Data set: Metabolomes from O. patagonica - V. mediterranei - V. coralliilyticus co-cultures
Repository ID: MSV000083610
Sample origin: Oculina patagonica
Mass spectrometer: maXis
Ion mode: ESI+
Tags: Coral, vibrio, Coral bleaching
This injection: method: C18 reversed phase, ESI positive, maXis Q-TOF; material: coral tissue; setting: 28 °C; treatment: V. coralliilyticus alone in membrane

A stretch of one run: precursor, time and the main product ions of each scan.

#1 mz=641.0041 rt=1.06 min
224.8868	561
248.9218	359
268.9916	276
331.2174	320
386.8581	571
426.8918	408
479.8487	256
497.7462	276
520.0003	241
520.0625	295
540.0048	389
544.0297	335
562.0160	330
582.0325	354
598.9551	418
602.0063	546
602.0390	999
603.0590	408

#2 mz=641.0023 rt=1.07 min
453.9936	98
520.0131	117
526.8114	75
537.9971	71
582.9929	88
585.0859	100
595.9666	168
602.0280	999
603.0139	188
603.1487	128
641.0096	124

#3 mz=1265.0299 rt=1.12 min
152.0656	100
210.0431	98
241.0733	87
442.7958	74
454.7994	72
619.7162	56
643.9280	119
644.0107	999
644.1426	59
645.0158	118
876.9729	86
891.7078	67
954.9343	60
1010.1877	58
1011.0166	60
1025.8406	109
1113.8031	67
1150.4932	102

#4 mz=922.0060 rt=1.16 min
214.9200	98
320.9343	98
480.8403	129
486.4949	90
541.9604	90
545.9612	213
562.6475	90
703.6241	166
704.9810	98
715.9779	209
721.8327	188
741.6925	129
775.7304	147
785.5978	108
789.9752	135
819.7513	115
888.2152	176
922.0093	999

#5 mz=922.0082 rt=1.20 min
233.1061	106
245.9960	124
268.9888	116
276.9540	188
285.0679	204
380.8185	108
394.8508	102
464.9132	110
498.8584	170
545.7502	102
606.7794	106
614.2064	212
618.7072	148
622.0021	94
694.6224	98
706.7279	96
803.1913	94
922.0158	999

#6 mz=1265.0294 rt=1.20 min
504.2186	42
578.7877	49
582.5718	44
621.9993	69
643.8878	73
644.0162	999
645.0254	135
646.0152	91
684.8505	63
716.5541	52
885.5809	105
943.9836	71
1014.4385	49
1039.4739	42
1068.0895	42
1089.1788	44
1127.5721	79
1166.9016	42

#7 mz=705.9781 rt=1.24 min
175.0392	141
247.0157	103
297.2430	136
333.8990	138
398.7483	108
408.8795	99
538.0193	132
554.1035	99
589.1188	115
600.7382	105
602.0177	516
603.0092	86
619.9711	177
622.0339	317
644.0187	999
645.9977	112
677.9932	118
705.9739	788

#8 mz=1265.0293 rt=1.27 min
219.0561	86
451.9102	64
540.8011	54
580.9423	74
611.6060	54
632.4061	54
644.0109	999
644.1058	104
645.0341	240
645.1298	54
802.4821	91
805.1787	83
842.7175	57
891.9407	66
996.5849	69
1034.8419	63
1130.7288	63
1151.5392	80

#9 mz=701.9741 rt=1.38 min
188.8952	130
268.9952	190
314.9183	96
350.8388	102
386.0019	122
459.2091	82
460.8165	72
464.9890	126
493.9256	160
514.7405	112
522.0109	138
534.9772	168
561.4492	64
602.0304	72
622.0327	166
644.0074	999
645.0054	156
685.9730	118

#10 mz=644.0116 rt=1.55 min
250.9762	114
299.9794	227
312.7664	122
331.0067	134
407.9090	104
409.0053	98
431.8997	118
501.2207	89
522.0089	118
582.0076	116
602.0329	761
603.0438	138
619.9707	120
621.2227	94
635.0225	87
638.9845	127
640.9628	96
644.0090	999

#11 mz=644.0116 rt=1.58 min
186.0114	233
269.9412	131
339.2110	117
339.9678	81
348.7450	133
393.9799	110
455.9914	95
456.8491	99
477.9843	97
481.9774	90
526.1226	92
547.9393	237
582.0104	143
582.9978	78
601.0772	99
602.0298	612
639.9882	136
644.0095	999

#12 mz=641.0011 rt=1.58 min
327.0274	152
355.9128	202
371.9144	293
371.9706	185
447.1734	149
476.0105	193
478.1472	196
479.7249	146
480.7812	167
562.0031	390
570.9961	211
599.9423	155
601.9532	146
602.0199	999
603.0101	229
619.9619	135
623.0304	293
641.0005	319

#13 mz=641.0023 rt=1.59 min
134.1055	342
211.9648	197
316.9610	253
320.0075	450
365.9258	169
378.0431	300
402.8712	150
458.7853	291
480.8706	295
504.7881	263
510.9317	389
527.9910	389
538.0027	263
540.0282	216
545.2607	319
602.0176	999
603.0253	235
637.9450	389

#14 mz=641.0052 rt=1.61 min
267.9633	177
310.9866	163
324.2270	115
461.1574	96
477.9644	115
490.7435	225
518.0128	172
528.9144	110
548.7120	119
569.1282	131
582.0106	101
593.9913	113
601.9004	122
602.0143	999
602.2286	161
603.0319	425
621.9938	126
640.9986	177

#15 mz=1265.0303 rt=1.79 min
216.9135	82
235.1279	128
385.7566	91
443.6938	58
644.0016	999
644.9382	73
645.0145	200
646.0088	136
652.2356	57
745.8528	75
778.6627	98
826.5596	82
870.6542	80
944.9868	88
1009.0002	51
1015.8002	86
1048.7166	86
1078.8113	74

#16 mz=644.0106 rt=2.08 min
366.9375	73
391.9623	79
393.9706	106
404.8752	128
417.1532	75
442.1312	79
464.9590	91
517.9988	86
538.0024	114
539.7021	86
543.0802	78
597.9749	118
601.9644	104
602.0293	233
604.0097	74
639.8466	65
640.9828	84
644.0116	999

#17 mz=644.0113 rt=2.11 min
329.9519	80
387.1681	89
407.9386	84
418.9049	72
455.9923	107
458.0121	125
491.9411	79
531.9635	68
564.9885	73
582.0022	183
602.0283	417
603.0322	125
604.0314	67
619.9497	140
637.9896	104
638.0150	94
639.9476	107
644.0068	999

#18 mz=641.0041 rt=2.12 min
366.9289	153
373.8691	161
393.9862	89
406.9729	135
410.7923	107
423.7841	115
502.0056	153
540.0111	99
542.0169	153
583.0292	81
594.0201	121
600.1805	95
601.8979	123
602.0175	999
602.0789	246
603.0237	322
604.0281	105
604.1241	117

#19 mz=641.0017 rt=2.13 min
248.9751	307
278.8734	174
291.9505	184
310.9863	411
352.9372	344
353.1483	224
447.0745	304
470.8824	184
481.0609	230
498.7712	301
521.0154	214
543.9075	187
580.2361	204
598.0258	237
602.0204	999
602.1231	271
604.0341	338
641.0029	214

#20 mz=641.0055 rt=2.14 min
175.0280	114
248.9531	157
340.9237	190
399.8617	188
434.0562	110
451.8422	279
475.0388	128
503.8784	130
512.7579	124
522.0042	139
562.0345	234
562.8381	130
577.1622	145
599.9388	124
602.0268	999
603.0219	228
603.1335	114
616.8897	105

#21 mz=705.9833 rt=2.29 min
192.8147	124
369.2518	152
416.8513	139
464.9671	109
468.8140	169
473.1005	117
539.7142	190
580.7195	109
581.7615	105
582.0096	175
602.0156	382
622.0235	397
637.9657	216
644.0104	574
644.0804	169
660.9579	147
685.9767	201
705.9796	999

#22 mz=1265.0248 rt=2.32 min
487.0112	81
496.6500	89
517.7636	94
526.7093	85
552.5699	124
555.2580	104
630.5232	136
638.5200	143
643.9116	87
644.0153	999
645.0081	192
645.0728	109
932.6065	77
1046.7255	77
1095.8590	181
1125.1261	115
1146.2070	83
1199.3699	81

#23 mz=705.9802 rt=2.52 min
154.0659	144
324.8461	124
432.8478	77
448.9990	91
493.9425	74
540.0195	80
568.9791	109
577.9378	139
594.8113	90
602.0219	222
622.0278	287
637.9800	131
644.0049	999
645.0157	296
685.8476	104
685.9617	92
686.9926	155
705.9755	374

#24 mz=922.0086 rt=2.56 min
182.9746	96
203.0655	144
227.0406	113
269.0070	142
301.1425	116
312.1966	86
350.9365	101
575.8566	116
579.6937	101
587.0247	113
644.0165	156
701.8247	84
711.9188	80
719.8708	86
773.9529	79
775.8777	103
786.8021	130
922.0031	999

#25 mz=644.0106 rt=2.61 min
182.9699	115
267.0926	156
372.8201	163
379.8924	105
412.9762	157
451.8355	96
466.9506	103
491.2727	131
518.0187	154
525.8141	98
534.7464	100
540.0151	126
562.0269	157
582.0221	147
602.0269	603
619.9780	222
641.0010	117
644.0022	999

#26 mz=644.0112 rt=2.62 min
166.1572	181
247.9063	140
250.9767	122
283.9683	167
293.0578	124
310.0409	126
323.1707	186
501.9891	128
538.0209	176
560.7131	100
582.0133	230
602.0241	823
603.0189	147
617.9484	100
619.9632	121
637.9698	181
639.9608	169
644.0137	999

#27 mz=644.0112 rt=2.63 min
186.9672	115
294.9958	108
330.9915	103
333.0018	156
385.0080	99
435.9772	154
455.9851	115
456.0186	137
512.9476	134
518.0082	221
519.9969	177
539.9864	121
579.9893	132
582.0092	270
602.0203	444
638.9855	100
639.9988	99
644.0076	999

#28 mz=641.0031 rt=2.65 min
290.9757	50
341.9518	44
352.9548	76
353.9641	68
389.8535	75
404.8540	102
406.8067	76
416.9503	87
517.9768	54
518.9960	72
538.0095	72
543.0206	84
576.7672	79
582.0095	191
601.8737	80
602.0240	999
603.0356	271
622.0250	69

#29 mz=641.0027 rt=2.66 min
247.9117	67
270.9694	63
312.9232	62
327.9630	62
335.0005	37
393.9807	74
468.8191	44
518.0158	38
520.0027	47
521.0777	61
528.8067	55
540.0086	74
546.9525	65
552.0412	54
582.2053	68
602.0176	999
603.0289	91
630.9902	151

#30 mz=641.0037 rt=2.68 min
301.2123	104
309.9757	140
331.9555	210
349.0107	113
390.8386	102
402.8247	81
406.9808	156
412.8224	91
448.8332	77
494.8373	81
498.8098	91
538.0405	98
540.0190	132
561.9918	87
585.0982	87
602.0206	999
603.0276	224
641.0029	316

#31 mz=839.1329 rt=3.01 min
218.0836	201
218.1153	999
219.1222	93
313.8115	84
426.4561	132
519.1738	76
572.8275	73
593.6603	76
602.9826	89
621.7764	61
640.7285	103
641.0688	61
644.0134	101
645.1400	76
670.0884	98
683.5805	75
696.0088	146
764.9357	110

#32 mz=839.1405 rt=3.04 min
218.0843	121
218.1127	999
219.1142	107
243.1332	87
303.8890	76
314.8825	95
318.0274	81
499.7136	75
540.7857	101
548.5774	76
558.9793	131
589.8888	60
630.6639	120
644.0089	191
644.9924	66
658.7286	54
672.2314	97
722.9531	78

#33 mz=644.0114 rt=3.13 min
249.9019	236
300.9251	178
371.9642	119
393.9727	169
435.9929	133
451.9056	131
453.9871	196
459.8629	171
475.9890	133
490.7965	138
511.0320	141
524.7959	133
583.1352	136
602.0334	458
603.0173	232
637.9448	140
639.9776	260
644.0095	999

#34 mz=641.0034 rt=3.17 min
207.0712	122
289.9297	89
291.9569	84
292.9096	126
296.0258	89
329.0012	88
339.2207	104
356.8429	89
363.1299	84
402.7880	104
456.0354	137
519.1529	98
542.0334	81
557.0422	87
585.0493	101
602.0213	999
603.0280	158
641.0096	120

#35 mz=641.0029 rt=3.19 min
118.9889	93
275.8736	109
310.9687	152
393.8269	129
393.9655	100
476.7906	120
504.9774	122
517.9473	76
528.1835	80
539.0010	76
539.9990	122
540.9731	79
578.3024	75
599.9848	86
602.0264	999
603.0541	83
622.0257	95
640.9982	221

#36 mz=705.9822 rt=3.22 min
320.9209	115
368.9791	106
372.8865	104
378.9836	171
435.9713	108
469.1795	126
564.9892	106
565.8672	119
602.0308	141
622.0370	175
623.0371	138
635.0281	208
644.0121	999
645.0146	108
654.2542	162
685.9740	201
695.9595	115
705.9863	194

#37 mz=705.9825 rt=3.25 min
201.0146	95
217.9299	120
226.2062	126
228.1692	153
270.9579	98
285.9189	97
310.7673	177
316.9416	130
330.8163	159
338.0059	121
399.7983	95
569.8788	79
602.0389	261
643.9556	112
644.0182	999
644.0972	97
645.0128	231
695.8862	90

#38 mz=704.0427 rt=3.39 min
351.9630	77
352.8557	85
370.8794	95
412.9583	83
438.6739	70
490.9537	161
499.9673	76
529.9702	67
530.8348	69
531.0225	95
578.9873	80
587.1171	150
591.8947	88
602.0096	111
644.0070	999
645.0071	88
666.9822	78
685.9778	100

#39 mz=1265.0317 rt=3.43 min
218.1159	108
247.1324	94
552.7574	99
580.8883	99
603.1085	122
622.0160	160
625.3558	180
644.0125	999
644.1736	101
645.0103	121
684.8161	94
695.9510	180
737.9875	86
795.8589	131
866.4290	106
907.5609	97
1104.3245	95
1236.8829	180

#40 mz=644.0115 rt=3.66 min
350.8185	118
373.9648	96
393.9593	94
395.0160	91
415.9706	147
460.9962	130
466.8495	102
475.2338	91
540.2141	82
559.2595	113
561.9996	128
581.9946	93
602.0294	294
602.0965	102
603.0239	147
639.9540	109
640.9418	93
644.0187	999

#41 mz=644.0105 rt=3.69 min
234.9348	143
352.9432	100
352.9882	117
380.8301	122
393.9659	86
455.9954	93
458.6674	95
500.0027	153
522.0287	158
541.0231	172
560.8287	148
567.0692	156
569.0540	110
582.0247	253
602.0270	763
641.9619	100
642.0093	93
644.0170	999

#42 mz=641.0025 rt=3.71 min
106.0646	109
288.9858	135
300.9893	139
309.9828	109
310.8364	108
321.2054	95
328.9854	89
369.9047	108
380.8391	86
439.7915	118
443.1242	131
478.9181	102
538.9786	92
601.8944	92
602.0259	999
603.0271	240
622.0136	92
638.4771	123

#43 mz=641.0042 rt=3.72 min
288.8817	224
308.7795	309
402.8381	187
458.8321	190
476.7632	282
507.0211	235
518.0142	228
521.7350	285
540.0023	374
552.6898	184
568.9208	217
582.0087	187
584.9892	190
602.0255	999
602.0811	251
602.9683	190
603.0472	306
641.0110	795

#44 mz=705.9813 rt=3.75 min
114.0938	132
207.1099	195
389.1292	114
433.9353	132
436.0588	132
508.7763	114
530.0454	173
546.7879	110
578.8054	108
602.0408	123
622.7796	118
644.0089	999
645.0052	389
665.9491	118
668.3913	167
679.9613	140
685.9957	147
705.9754	287

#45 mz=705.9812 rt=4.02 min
256.9310	180
286.8939	134
288.9222	165
301.1501	136
325.0067	156
398.9067	115
442.0133	134
481.9225	127
495.0671	120
497.0559	124
564.0514	112
602.0344	112
614.9970	125
622.0442	156
623.0220	132
644.0099	999
645.0177	330
685.9618	107

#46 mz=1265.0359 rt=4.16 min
132.9705	128
347.0252	145
428.8490	100
539.9150	86
632.0007	74
642.8440	125
644.0118	999
645.0056	77
866.7784	118
866.9603	118
904.8575	80
906.2232	118
982.6104	104
1049.3108	87
1127.5798	69
1149.8951	109
1168.5768	119
1213.2849	140

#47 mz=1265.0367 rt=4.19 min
315.1658	84
619.7858	92
627.6810	84
644.0129	999
645.0186	98
666.8746	79
692.7325	62
708.9306	98
765.9223	85
786.9672	92
798.8463	88
810.8387	103
888.1887	81
1001.7290	84
1031.7463	137
1035.4788	64
1132.7053	76
1164.6625	72

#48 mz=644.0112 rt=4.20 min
135.0020	123
208.9682	75
280.9746	114
357.0737	100
391.9445	121
432.0774	118
456.9909	89
459.9945	77
518.0016	92
518.0316	94
539.9773	103
574.0332	75
580.9074	92
601.9337	94
602.0162	999
603.0255	89
641.1875	81
644.0063	939

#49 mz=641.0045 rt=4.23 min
140.0724	176
320.9936	113
322.0543	140
325.0269	154
330.9985	197
344.8692	109
350.8339	145
397.9726	108
422.0525	127
442.7083	136
542.9096	161
602.0284	999
603.0198	160
610.9219	172
619.9684	195
631.5107	149
638.9892	160
641.0132	334

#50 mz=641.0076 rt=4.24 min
117.9967	264
195.0273	228
229.1226	276
242.0406	416
319.1709	256
339.9962	348
349.9633	240
367.0013	332
393.9411	300
410.7925	272
427.9755	284
466.8661	248
508.0284	248
537.6397	348
572.7714	264
573.8084	268
597.9576	232
602.0242	999

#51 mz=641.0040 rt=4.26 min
220.9374	263
291.8784	260
300.9857	244
335.2180	298
342.7385	267
395.2798	271
410.7989	287
444.9723	263
509.9222	248
514.9484	260
540.0805	267
562.0017	368
602.0215	999
602.1055	577
604.0125	306
630.9975	294
631.4863	283
641.0020	751

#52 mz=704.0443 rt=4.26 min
159.0882	75
228.9738	74
267.1094	87
301.1546	106
304.1061	119
319.8111	92
330.9784	138
351.0312	79
423.7965	102
454.8413	75
500.0711	92
552.9923	89
576.9684	89
583.0683	89
607.0375	79
644.0081	999
644.9965	99
646.0065	128

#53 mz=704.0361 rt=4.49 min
277.1107	171
378.8263	127
463.1331	105
472.3058	107
485.0925	109
505.0959	157
519.0092	161
557.1072	121
567.0586	105
569.1187	151
582.0071	125
602.0109	201
613.0709	181
644.0101	999
645.0040	221
673.2304	121
678.7676	147
679.9886	115

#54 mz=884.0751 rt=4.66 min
191.1138	85
263.0555	999
263.1982	69
264.0615	139
265.0490	110
297.0385	65
402.9903	52
419.0538	71
567.6291	66
567.9800	75
621.9328	56
644.0092	155
647.7258	52
648.8954	60
668.9597	59
782.8875	55
791.1106	85
826.8160	58

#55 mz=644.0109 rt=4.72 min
157.0078	121
262.2567	97
381.1714	95
428.7913	105
457.8808	118
457.9973	131
478.9866	102
479.9492	123
483.0824	130
521.9003	98
542.0236	105
547.9628	95
562.0102	98
582.0583	118
602.0149	507
603.0273	294
630.7775	118
644.0041	999

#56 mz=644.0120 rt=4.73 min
149.9440	110
197.9481	131
205.0359	106
304.1506	116
316.7786	114
350.8376	102
436.9864	85
448.2151	86
455.9821	85
458.1016	85
480.9945	110
518.4927	88
539.0338	85
552.0176	87
602.0243	416
619.9597	91
625.4877	104
644.0186	999

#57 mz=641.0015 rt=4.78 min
271.0477	103
353.0675	106
357.3073	128
360.8362	141
372.0959	93
413.2545	135
422.6809	125
425.9131	126
428.9423	121
523.0752	108
538.2487	123
540.0043	108
559.0518	104
574.7955	89
583.2644	94
602.0254	999
622.0379	126
638.3751	104

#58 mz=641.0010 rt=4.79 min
216.0908	86
229.0375	126
318.9954	146
382.7331	90
414.9121	126
439.0437	98
448.9344	78
500.4806	78
516.9509	81
531.2360	82
540.0007	103
540.0322	79
541.9508	99
546.0263	94
582.0078	79
602.0200	999
622.0698	101
638.3776	105

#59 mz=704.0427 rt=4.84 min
204.8930	114
219.0545	123
222.8985	88
266.1020	219
309.9173	105
327.8860	110
364.9744	98
391.1761	129
396.8881	140
409.7408	94
412.4755	121
436.7624	183
471.9032	94
476.7320	120
488.0028	135
560.7484	88
564.3047	137
644.0015	999

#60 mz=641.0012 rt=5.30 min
285.0510	236
317.0872	246
338.1206	279
341.0403	216
368.8586	229
452.8322	239
454.7805	385
486.8498	222
495.8546	275
500.4674	236
519.4995	239
527.0928	256
536.9236	272
541.0209	275
548.0905	359
602.0279	999
602.0802	266
605.3024	222
